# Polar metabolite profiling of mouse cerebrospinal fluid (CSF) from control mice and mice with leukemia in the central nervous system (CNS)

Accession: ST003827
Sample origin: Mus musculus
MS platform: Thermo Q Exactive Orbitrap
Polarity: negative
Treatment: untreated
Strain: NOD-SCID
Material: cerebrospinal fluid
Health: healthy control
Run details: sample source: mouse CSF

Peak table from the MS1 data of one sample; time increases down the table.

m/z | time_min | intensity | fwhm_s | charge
517.024 | 2.11 | 5.4e5 | 5 | 1
199.994 | 2.11 | 5.4e5 | 8 | -
211.025 | 2.11 | 4.7e5 | 14 | -
255.045 | 2.11 | 4.6e5 | 4 | -
346.051 | 2.12 | 2.9e6 | 8 | 1
517.990 | 2.12 | 1.4e6 | 16 | 1
373.235 | 2.12 | 7.1e5 | 6 | -
253.039 | 2.12 | 7.1e5 | 5 | -
272.063 | 2.12 | 5.8e5 | 8 | -
393.982 | 2.12 | 4.4e5 | 7 | -
187.098 | 2.13 | 3.4e6 | 8 | -
197.996 | 2.13 | 1.6e6 | 8 | -
169.087 | 2.13 | 1.1e6 | 19 | -
275.136 | 2.13 | 1.1e6 | 6 | -
197.118 | 2.13 | 7.3e5 | 17 | -
275.150 | 2.13 | 7.0e5 | 6 | -
168.103 | 2.13 | 5.5e5 | 8 | -
329.198 | 2.13 | 5.4e5 | 10 | -
363.945 | 2.13 | 4.9e5 | 8 | -
233.076 | 2.13 | 4.6e5 | 13 | -
312.055 | 2.15 | 1.8e6 | 6 | 1
486.246 | 2.15 | 5.4e5 | 5 | -
355.177 | 2.15 | 4.8e5 | 10 | -
339.182 | 2.15 | 4.5e5 | 17 | -
300.159 | 2.15 | 4.5e5 | 5 | -
195.030 | 2.16 | 4.9e6 | 11 | 1
145.087 | 2.16 | 4.4e6 | 8 | -
462.978 | 2.16 | 3.9e6 | 8 | 1
304.113 | 2.16 | 3.6e6 | 5 | 1
157.087 | 2.16 | 3.4e6 | 35 | -
175.098 | 2.16 | 3.4e6 | 6 | -
364.000 | 2.16 | 2.8e6 | 12 | 1
299.041 | 2.16 | 2.8e6 | 11 | 1
159.103 | 2.16 | 2.3e6 | 11 | -
154.051 | 2.16 | 2.1e6 | 8 | -
183.103 | 2.16 | 1.8e6 | 13 | -
325.203 | 2.16 | 1.6e6 | 4 | 1
345.204 | 2.16 | 1.6e6 | 5 | -
243.124 | 2.16 | 1.4e6 | 5 | -
237.125 | 2.16 | 1.4e6 | 8 | -
228.161 | 2.16 | 1.4e6 | 4 | -
189.113 | 2.16 | 1.3e6 | 11 | -
315.182 | 2.16 | 1.1e6 | 5 | -
215.129 | 2.16 | 1.0e6 | 8 | -
231.124 | 2.16 | 9.9e5 | 4 | -
227.129 | 2.16 | 9.7e5 | 14 | -
127.077 | 2.16 | 9.5e5 | 5 | -
163.077 | 2.16 | 9.1e5 | 11 | -
246.039 | 2.16 | 9.0e5 | 5 | -
697.217 | 2.16 | 9.0e5 | 6 | 1
213.114 | 2.16 | 8.7e5 | 11 | -
301.166 | 2.16 | 8.7e5 | 6 | -
191.072 | 2.16 | 8.6e5 | 6 | -
155.108 | 2.16 | 8.2e5 | 17 | -
225.114 | 2.16 | 7.6e5 | 12 | -
180.030 | 2.16 | 7.6e5 | 13 | -
88.004 | 2.16 | 7.5e5 | 107 | -
359.209 | 2.16 | 7.4e5 | 8 | 1
257.140 | 2.16 | 7.4e5 | 6 | -
481.998 | 2.16 | 7.2e5 | 7 | -
311.187 | 2.16 | 7.1e5 | 5 | -
271.155 | 2.16 | 6.9e5 | 5 | -
179.035 | 2.16 | 6.8e5 | 10 | -
561.971 | 2.16 | 6.6e5 | 14 | 1
281.161 | 2.16 | 6.5e5 | 6 | -
197.082 | 2.16 | 6.5e5 | 16 | -
431.230 | 2.16 | 6.5e5 | 5 | -
261.135 | 2.16 | 6.4e5 | 6 | -
185.082 | 2.16 | 6.3e5 | 37 | -
351.218 | 2.16 | 6.2e5 | 15 | -
357.193 | 2.16 | 6.1e5 | 15 | -
438.992 | 2.16 | 6.0e5 | 10 | -
287.150 | 2.16 | 5.9e5 | 5 | -
229.108 | 2.16 | 5.8e5 | 17 | -
211.098 | 2.16 | 5.7e5 | 11 | -
241.108 | 2.16 | 5.6e5 | 13 | -
341.198 | 2.16 | 5.6e5 | 17 | -
300.182 | 2.16 | 5.5e5 | 3 | -
173.082 | 2.16 | 5.4e5 | 14 | -
199.073 | 2.16 | 5.4e5 | 6 | -
325.166 | 2.16 | 5.3e5 | 16 | -
312.996 | 2.16 | 5.2e5 | 9 | -
259.119 | 2.16 | 5.1e5 | 8 | -
224.039 | 2.16 | 4.9e5 | 10 | -
271.119 | 2.16 | 4.9e5 | 8 | -
257.176 | 2.16 | 4.9e5 | 5 | -
513.995 | 2.16 | 4.9e5 | 5 | -
203.093 | 2.16 | 4.9e5 | 8 | -
327.182 | 2.16 | 4.8e5 | 18 | -
423.062 | 2.16 | 4.7e5 | 7 | -
440.216 | 2.16 | 4.7e5 | 5 | -
345.193 | 2.16 | 4.6e5 | 6 | -
227.093 | 2.16 | 4.6e5 | 14 | -
464.053 | 2.16 | 4.5e5 | 6 | -
435.034 | 2.16 | 4.4e5 | 13 | -
646.989 | 2.18 | 2.3e6 | 6 | 1
309.102 | 2.18 | 1.2e6 | 5 | -
257.982 | 2.18 | 7.7e5 | 3 | -
394.119 | 2.18 | 7.3e5 | 7 | 1
458.252 | 2.18 | 4.5e5 | 4 | -
